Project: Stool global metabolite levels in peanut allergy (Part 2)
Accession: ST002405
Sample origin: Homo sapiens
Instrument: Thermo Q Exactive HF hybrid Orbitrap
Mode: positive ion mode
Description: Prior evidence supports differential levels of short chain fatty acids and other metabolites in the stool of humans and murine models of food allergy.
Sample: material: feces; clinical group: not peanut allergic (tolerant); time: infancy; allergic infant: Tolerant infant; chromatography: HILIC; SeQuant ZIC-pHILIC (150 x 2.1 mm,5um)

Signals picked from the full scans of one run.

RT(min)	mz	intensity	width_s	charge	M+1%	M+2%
6.88	98.0969	1.1e5	15	-	-	-
6.88	391.2821	1.0e5	10	-	-	-
6.89	229.2167	6.3e5	23	-	-	-
6.89	247.1296	5.5e5	23	1	17	-
6.89	141.0958	4.3e5	23	-	-	-
6.89	215.1955	3.4e5	19	-	-	-
6.89	269.1506	2.6e5	20	-	-	-
6.89	346.1953	1.9e5	29	-	-	-
6.89	117.0549	1.9e5	9	-	-	-
6.89	387.2725	1.5e5	33	-	-	-
6.89	159.0655	1.5e5	9	-	-	-
6.89	149.0238	1.1e5	7	-	-	-
6.89	213.1237	1.1e5	17	-	-	-
6.92	580.2226	6.0e5	17	1	24	-
6.92	204.0875	2.1e5	10	-	-	-
6.92	218.1028	2.0e5	36	-	-	-
6.92	178.0532	1.8e5	13	-	-	-
6.92	72.0805	1.5e5	24	-	-	-
6.92	287.1238	1.4e5	13	-	-	-
6.92	254.1019	1.3e5	9	-	-	-
6.92	164.0674	1.3e5	14	-	-	-
6.92	351.1772	1.1e5	23	-	-	-
6.92	188.0681	1.0e5	13	-	-	-
6.95	580.2265	5.3e5	12	1	27	-
6.95	141.0552	3.2e5	56	-	-	-
6.95	269.1482	3.0e5	18	-	-	-
6.95	177.1122	2.9e5	17	-	-	-
6.95	273.1429	1.9e5	18	-	-	-
6.95	301.0865	1.9e5	17	-	-	-
6.95	346.1988	1.7e5	36	-	-	-
6.95	292.1273	1.6e5	10	-	-	-
6.95	202.2279	1.4e5	5	-	-	-
6.95	296.1598	1.3e5	6	-	-	-
6.95	326.0387	1.2e5	18	-	-	-
6.97	141.0364	3.8e5	7	-	-	-
6.97	141.0969	3.3e5	7	-	-	-
6.97	145.1056	2.7e5	10	-	-	-
6.97	278.1153	2.7e5	30	-	-	-
6.97	511.1612	2.4e5	11	-	-	-
6.97	200.1031	2.2e5	18	-	-	-
